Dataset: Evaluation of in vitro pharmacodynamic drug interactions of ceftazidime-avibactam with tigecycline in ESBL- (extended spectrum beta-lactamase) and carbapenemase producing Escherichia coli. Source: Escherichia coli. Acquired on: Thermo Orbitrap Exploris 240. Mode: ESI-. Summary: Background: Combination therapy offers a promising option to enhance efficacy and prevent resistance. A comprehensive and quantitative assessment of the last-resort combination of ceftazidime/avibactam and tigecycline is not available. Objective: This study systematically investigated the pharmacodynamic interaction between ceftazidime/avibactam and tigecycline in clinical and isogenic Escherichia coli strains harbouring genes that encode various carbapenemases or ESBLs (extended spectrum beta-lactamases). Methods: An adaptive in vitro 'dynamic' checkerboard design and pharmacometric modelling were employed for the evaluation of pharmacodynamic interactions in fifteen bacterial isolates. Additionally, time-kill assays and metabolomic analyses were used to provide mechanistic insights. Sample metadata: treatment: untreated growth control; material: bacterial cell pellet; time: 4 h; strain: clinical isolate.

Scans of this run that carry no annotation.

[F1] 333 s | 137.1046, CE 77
s [above 40% of base peak]: [137.105]
w [below 10%]: [136.863; 137.083; 137.132; 137.077; 137.149; 137.069]

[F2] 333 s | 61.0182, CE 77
s [above 40% of base peak]: [61.018]

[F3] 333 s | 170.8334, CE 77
s [above 40% of base peak]: [170.833]
w [below 10%]: [154.069]

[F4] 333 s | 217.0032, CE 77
s [above 40% of base peak]: [59.014]
m [10-40%]: [174.993]
w [below 10%]: [217.003]

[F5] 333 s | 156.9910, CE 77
s [above 40% of base peak]: [59.014]
w [below 10%]: [73.130; 64.230]

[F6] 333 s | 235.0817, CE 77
s [above 40% of base peak]: [137.105; 59.014]
m [10-40%]: [131.973]

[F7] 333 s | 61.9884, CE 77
s [above 40% of base peak]: [61.988]
w [below 10%]: [45.994]

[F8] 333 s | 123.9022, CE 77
s [above 40% of base peak]: [123.902]
w [below 10%]: [121.065; 88.771; 52.469; 41.974; 49.539; 49.316; 97.436; 50.742]

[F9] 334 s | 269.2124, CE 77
s [above 40% of base peak]: [269.213]
m [10-40%]: [75.450]

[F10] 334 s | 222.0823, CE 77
s [above 40% of base peak]: [61.988; 123.902]
w [below 10%]: [53.898; 198.083; 114.955; 51.974]

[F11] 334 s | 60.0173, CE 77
s [above 40% of base peak]: [60.017]

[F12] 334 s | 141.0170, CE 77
s [above 40% of base peak]: [59.014]

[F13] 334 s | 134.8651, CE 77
s [above 40% of base peak]: [134.866]
w [below 10%]: [49.710; 63.422; 42.656]

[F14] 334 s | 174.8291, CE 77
s [above 40% of base peak]: [174.828]
m [10-40%]: [156.228; 41.537; 127.569; 133.563; 62.127; 68.270]

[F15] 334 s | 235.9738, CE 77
s [above 40% of base peak]: [59.014]
m [10-40%]: [136.038]
w [below 10%]: [55.926; 174.084; 195.010]

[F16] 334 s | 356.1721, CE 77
s [above 40% of base peak]: [193.236; 64.908; 61.989; 168.807; 165.814; 168.825]

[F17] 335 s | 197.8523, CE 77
s [above 40% of base peak]: [61.988]

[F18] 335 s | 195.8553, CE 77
s [above 40% of base peak]: [61.988]
w [below 10%]: [45.994]

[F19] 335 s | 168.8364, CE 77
s [above 40% of base peak]: [168.837]
m [10-40%]: [69.686]
w [below 10%]: [44.931; 56.908]

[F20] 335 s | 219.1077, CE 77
s [above 40% of base peak]: [137.105]
w [below 10%]: [59.014]

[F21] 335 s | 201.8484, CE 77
s [above 40% of base peak]: [61.988; 59.014]
w [below 10%]: [79.556; 133.467; 52.822]

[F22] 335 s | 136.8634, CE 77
s [above 40% of base peak]: [137.105]
w [below 10%]: [136.863; 137.077; 137.126; 137.082; 137.133]

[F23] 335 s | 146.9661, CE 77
s [above 40% of base peak]: [61.988]
w [below 10%]: [45.993]

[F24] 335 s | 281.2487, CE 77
s [above 40% of base peak]: [281.249]

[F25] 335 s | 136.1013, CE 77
s [above 40% of base peak]: [136.101]
w [below 10%]: [75.723; 41.565; 69.754; 42.217; 41.857]

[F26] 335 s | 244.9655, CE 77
s [above 40% of base peak]: [59.014]
m [10-40%]: [152.912; 61.989; 112.968]

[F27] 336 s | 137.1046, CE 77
s [above 40% of base peak]: [137.105]
w [below 10%]: [136.863; 137.133; 137.069; 137.149]

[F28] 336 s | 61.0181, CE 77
s [above 40% of base peak]: [61.018]

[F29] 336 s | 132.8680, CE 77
s [above 40% of base peak]: [132.868]
w [below 10%]: [43.732; 60.143; 47.114]

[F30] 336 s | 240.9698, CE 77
s [above 40% of base peak]: [59.014]
w [below 10%]: [215.262; 206.016; 156.094; 112.033]

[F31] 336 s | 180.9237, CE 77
s [above 40% of base peak]: [83.025; 180.925]
m [10-40%]: [97.794; 48.749; 56.797]

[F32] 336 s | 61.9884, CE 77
s [above 40% of base peak]: [61.988]
w [below 10%]: [45.994]

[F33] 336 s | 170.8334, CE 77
s [above 40% of base peak]: [170.834]
w [below 10%]: [143.219; 80.486; 137.048; 92.924; 44.759; 117.493; 47.123; 74.650]

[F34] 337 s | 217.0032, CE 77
s [above 40% of base peak]: [59.014]
m [10-40%]: [174.993]
w [below 10%]: [217.003]

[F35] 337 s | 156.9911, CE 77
s [above 40% of base peak]: [59.014]
w [below 10%]: [111.984; 81.885; 52.035]

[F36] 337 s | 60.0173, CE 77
s [above 40% of base peak]: [60.017]

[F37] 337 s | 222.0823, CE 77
s [above 40% of base peak]: [61.988; 123.903]
w [below 10%]: [90.927]

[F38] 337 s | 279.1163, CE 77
s [above 40% of base peak]: [137.105]
m [10-40%]: [59.014; 68.692]

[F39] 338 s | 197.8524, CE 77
s [above 40% of base peak]: [61.988]

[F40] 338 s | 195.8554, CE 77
s [above 40% of base peak]: [61.988]
w [below 10%]: [45.993]

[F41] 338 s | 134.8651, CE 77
s [above 40% of base peak]: [134.866]
w [below 10%]: [56.564]

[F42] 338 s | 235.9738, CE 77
s [above 40% of base peak]: [59.014]
m [10-40%]: [192.115]
w [below 10%]: [137.105; 50.907]

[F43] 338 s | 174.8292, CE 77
s [above 40% of base peak]: [174.829]
m [10-40%]: [117.038; 108.085; 152.001]

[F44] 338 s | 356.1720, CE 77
s [above 40% of base peak]: [212.565; 94.121; 109.564; 61.988; 79.251; 70.980; 70.734; 77.131]

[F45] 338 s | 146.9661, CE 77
s [above 40% of base peak]: [61.988]

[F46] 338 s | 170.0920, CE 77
s [above 40% of base peak]: [153.065; 170.092; 72.009]
m [10-40%]: [109.076; 97.076]

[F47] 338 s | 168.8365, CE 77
s [above 40% of base peak]: [168.836]
w [below 10%]: [114.405; 156.830; 51.553]

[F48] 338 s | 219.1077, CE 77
s [above 40% of base peak]: [137.105]
w [below 10%]: [59.014]

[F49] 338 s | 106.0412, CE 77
s [above 40% of base peak]: [59.997; 106.041]

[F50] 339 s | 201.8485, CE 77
s [above 40% of base peak]: [61.988; 59.014]
w [below 10%]: [60.018; 131.080]

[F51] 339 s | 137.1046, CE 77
s [above 40% of base peak]: [137.105]
w [below 10%]: [136.863; 137.083; 137.132; 137.077]

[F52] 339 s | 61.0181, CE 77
s [above 40% of base peak]: [61.018]

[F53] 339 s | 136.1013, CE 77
s [above 40% of base peak]: [136.101]
w [below 10%]: [67.786; 122.762; 45.222; 46.032; 122.050]

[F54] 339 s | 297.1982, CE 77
s [above 40% of base peak]: [137.105]
w [below 10%]: [202.018; 159.944]

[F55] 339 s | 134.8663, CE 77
s [above 40% of base peak]: [134.866]
w [below 10%]: [56.944; 97.032; 44.904]

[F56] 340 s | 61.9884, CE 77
s [above 40% of base peak]: [61.988]
w [below 10%]: [45.994]

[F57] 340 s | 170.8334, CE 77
s [above 40% of base peak]: [170.834]
w [below 10%]: [81.164; 80.406; 67.158; 50.301]

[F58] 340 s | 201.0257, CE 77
s [above 40% of base peak]: [59.014]
w [below 10%]: [201.026; 157.036; 61.989]

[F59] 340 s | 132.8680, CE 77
s [above 40% of base peak]: [132.868]
w [below 10%]: [41.143; 91.837; 76.358; 74.056; 68.723; 124.678; 72.010]

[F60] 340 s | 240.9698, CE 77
s [above 40% of base peak]: [59.014]
w [below 10%]: [70.949; 76.182; 65.278; 64.561]

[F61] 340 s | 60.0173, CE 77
s [above 40% of base peak]: [60.017]

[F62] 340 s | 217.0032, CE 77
s [above 40% of base peak]: [59.014]
m [10-40%]: [174.993]
w [below 10%]: [217.004]

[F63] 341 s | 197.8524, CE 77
s [above 40% of base peak]: [61.988]

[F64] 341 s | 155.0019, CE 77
s [above 40% of base peak]: [49.334; 77.597; 45.718; 48.926; 40.645; 52.458; 85.823; 84.196]

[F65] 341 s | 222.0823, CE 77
s [above 40% of base peak]: [61.988]
m [10-40%]: [123.902]
w [below 10%]: [57.044]

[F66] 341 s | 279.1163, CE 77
s [above 40% of base peak]: [137.105]
m [10-40%]: [59.014]
w [below 10%]: [279.117; 237.109; 98.965]

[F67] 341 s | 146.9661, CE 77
s [above 40% of base peak]: [61.988]

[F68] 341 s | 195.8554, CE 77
s [above 40% of base peak]: [61.988]
w [below 10%]: [45.993]

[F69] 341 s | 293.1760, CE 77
s [above 40% of base peak]: [221.155; 236.106; 220.147]
w [below 10%]: [236.134; 192.116]

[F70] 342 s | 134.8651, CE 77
s [above 40% of base peak]: [134.866]
w [below 10%]: [58.221; 64.450; 45.006; 77.407]

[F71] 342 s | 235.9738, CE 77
s [above 40% of base peak]: [59.014]
m [10-40%]: [177.095]

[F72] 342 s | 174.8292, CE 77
s [above 40% of base peak]: [174.828]
m [10-40%]: [68.756; 47.992; 58.661]

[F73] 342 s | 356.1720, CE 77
s [above 40% of base peak]: [192.821; 269.993; 131.911; 72.097]

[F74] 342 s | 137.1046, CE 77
s [above 40% of base peak]: [137.105]
w [below 10%]: [136.863; 137.083; 137.133; 137.077; 137.148]

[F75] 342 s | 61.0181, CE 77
s [above 40% of base peak]: [61.018]
w [below 10%]: [50.914]

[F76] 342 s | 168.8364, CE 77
s [above 40% of base peak]: [168.836]
w [below 10%]: [85.746; 141.569]

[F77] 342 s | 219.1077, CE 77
s [above 40% of base peak]: [137.105]
w [below 10%]: [59.014]

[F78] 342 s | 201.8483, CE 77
s [above 40% of base peak]: [61.988; 59.014]
m [10-40%]: [45.993]
w [below 10%]: [159.118]

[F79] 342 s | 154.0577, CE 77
s [above 40% of base peak]: [48.000]
m [10-40%]: [56.797; 93.279; 61.865; 119.238; 46.154]
w [below 10%]: [140.695; 94.405]

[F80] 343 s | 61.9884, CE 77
s [above 40% of base peak]: [61.988]
w [below 10%]: [45.994]

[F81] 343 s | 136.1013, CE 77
s [above 40% of base peak]: [136.101]
w [below 10%]: [59.447; 121.081]

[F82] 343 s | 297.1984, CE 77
s [above 40% of base peak]: [137.105]
w [below 10%]: [270.129; 276.297; 141.169; 153.893; 79.106]

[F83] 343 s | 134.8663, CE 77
s [above 40% of base peak]: [134.866]
w [below 10%]: [90.020; 58.942; 56.910]

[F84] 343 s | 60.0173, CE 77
s [above 40% of base peak]: [60.017]

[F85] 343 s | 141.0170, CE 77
s [above 40% of base peak]: [59.014]

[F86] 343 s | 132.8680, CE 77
s [above 40% of base peak]: [132.868]
w [below 10%]: [47.644]

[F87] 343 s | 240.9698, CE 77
s [above 40% of base peak]: [59.014]
m [10-40%]: [198.805]
w [below 10%]: [239.023]

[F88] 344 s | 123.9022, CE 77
s [above 40% of base peak]: [123.902]
w [below 10%]: [42.758; 59.538; 106.984]

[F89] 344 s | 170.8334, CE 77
s [above 40% of base peak]: [170.834]
w [below 10%]: [47.074; 132.950]

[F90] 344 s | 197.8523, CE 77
s [above 40% of base peak]: [61.988]

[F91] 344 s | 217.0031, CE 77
s [above 40% of base peak]: [59.014]
m [10-40%]: [174.993]
w [below 10%]: [217.004]

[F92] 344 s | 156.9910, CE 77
s [above 40% of base peak]: [59.014]
w [below 10%]: [48.954; 112.923; 95.749; 55.773; 63.817; 79.624; 56.459; 52.329]

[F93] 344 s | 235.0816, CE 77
s [above 40% of base peak]: [137.105; 59.014]
m [10-40%]: [107.801; 132.132]
w [below 10%]: [77.559; 77.705]

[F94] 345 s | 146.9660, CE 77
s [above 40% of base peak]: [61.988]
w [below 10%]: [45.994]

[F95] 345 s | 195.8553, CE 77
s [above 40% of base peak]: [61.988]

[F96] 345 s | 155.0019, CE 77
s [above 40% of base peak]: [51.059; 70.952; 60.944]

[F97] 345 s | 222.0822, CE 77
s [above 40% of base peak]: [61.988]
m [10-40%]: [123.902]
w [below 10%]: [209.882]

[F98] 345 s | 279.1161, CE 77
s [above 40% of base peak]: [137.105]
m [10-40%]: [59.014; 103.869]

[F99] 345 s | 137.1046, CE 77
s [above 40% of base peak]: [137.105]
w [below 10%]: [136.863; 137.077]

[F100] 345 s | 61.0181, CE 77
s [above 40% of base peak]: [61.018]
w [below 10%]: [55.974]
